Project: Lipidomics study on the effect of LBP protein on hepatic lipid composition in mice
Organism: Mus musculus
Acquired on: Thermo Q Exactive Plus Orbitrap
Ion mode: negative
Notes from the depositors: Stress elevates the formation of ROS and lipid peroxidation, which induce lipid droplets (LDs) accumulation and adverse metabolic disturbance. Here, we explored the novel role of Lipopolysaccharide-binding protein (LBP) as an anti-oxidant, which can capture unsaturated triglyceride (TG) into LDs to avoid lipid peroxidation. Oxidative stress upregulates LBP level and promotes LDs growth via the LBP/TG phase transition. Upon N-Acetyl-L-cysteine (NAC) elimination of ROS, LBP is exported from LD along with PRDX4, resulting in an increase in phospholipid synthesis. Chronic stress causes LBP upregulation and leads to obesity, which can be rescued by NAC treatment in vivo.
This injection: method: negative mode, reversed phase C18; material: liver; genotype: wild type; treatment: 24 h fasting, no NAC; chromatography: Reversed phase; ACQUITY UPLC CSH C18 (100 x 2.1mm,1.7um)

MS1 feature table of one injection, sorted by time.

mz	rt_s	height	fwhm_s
544.268	197	3.1e5	12
455.282	197	2.9e5	15
311.168	197	2.8e5	15
447.146	197	2.3e5	23
233.930	197	2.1e5	15
608.319	197	2.0e5	23
256.955	197	2.0e5	19
454.285	197	2.0e5	19
311.223	197	1.7e5	19
483.273	197	1.6e5	12
372.901	197	1.5e5	30
650.366	197	1.4e5	12
471.254	197	1.2e5	9
656.321	197	1.2e5	17
499.309	197	1.1e5	9
610.337	197	1.0e5	13
509.288	197	9.6e4	8
459.116	197	9.5e4	17
520.176	197	9.3e4	12
430.333	197	9.2e4	9
584.320	197	9.1e4	7
657.400	197	8.9e4	14
802.561	197	8.6e4	35
829.523	197	7.3e4	11
465.225	197	7.3e4	12
535.156	197	6.8e4	17
421.227	197	6.6e4	17
377.164	198	1.0e6	19
390.870	198	6.0e5	15
243.062	198	4.8e5	32
559.473	198	3.7e5	10
339.200	198	3.7e5	13
446.906	198	3.3e5	34
945.633	198	3.2e5	9
304.914	198	2.8e5	35
386.237	198	2.7e5	16
377.273	198	2.2e5	17
689.517	198	1.9e5	10
597.110	198	1.9e5	8
436.320	198	1.8e5	9
690.521	198	1.5e5	8
640.403	198	1.4e5	14
422.288	198	1.2e5	12
826.489	198	1.1e5	25
619.289	198	1.0e5	12
546.282	198	9.9e4	19
213.113	198	9.5e4	305
362.237	198	9.5e4	15
223.134	198	9.2e4	23
507.272	198	9.1e4	13
388.875	198	8.9e4	15
538.315	198	8.2e4	14
411.239	198	7.9e4	8
404.882	198	7.4e4	16
378.151	198	7.0e4	23
632.320	198	6.9e4	13
337.205	198	6.6e4	15
325.202	198	6.1e4	19
408.161	200	5.8e5	17
242.943	200	4.5e5	31
249.978	200	4.2e5	16
310.931	200	3.8e5	32
325.238	200	3.5e5	13
663.502	200	2.8e5	11
362.941	200	1.9e5	11
452.922	200	1.7e5	33
451.114	200	1.5e5	17
520.266	200	1.5e5	27
491.190	200	1.4e5	17
470.161	200	1.4e5	12
382.162	200	1.4e5	16
456.114	200	1.3e5	20
426.160	200	1.3e5	20
820.247	200	1.2e5	17
353.200	200	1.2e5	17
462.879	200	1.1e5	32
415.208	200	1.1e5	12
405.266	200	1.0e5	13
458.862	200	1.0e5	18
439.118	200	9.2e4	9
421.279	200	9.2e4	14
453.113	200	8.9e4	18
375.290	200	7.9e4	9
438.118	200	7.4e4	12
413.213	200	6.7e4	9
713.517	200	6.6e4	12
398.887	200	5.4e4	31
343.227	200	5.4e4	21
852.504	200	5.4e4	13
631.476	201	6.2e5	11
368.263	201	4.8e5	12
235.926	201	4.4e5	14
397.239	201	3.7e5	13
229.937	201	2.9e5	16
865.711	201	2.8e5	11
656.397	201	2.3e5	17
630.480	201	1.7e5	9
449.310	201	1.5e5	20
394.891	201	1.5e5	27
402.885	201	1.4e5	17
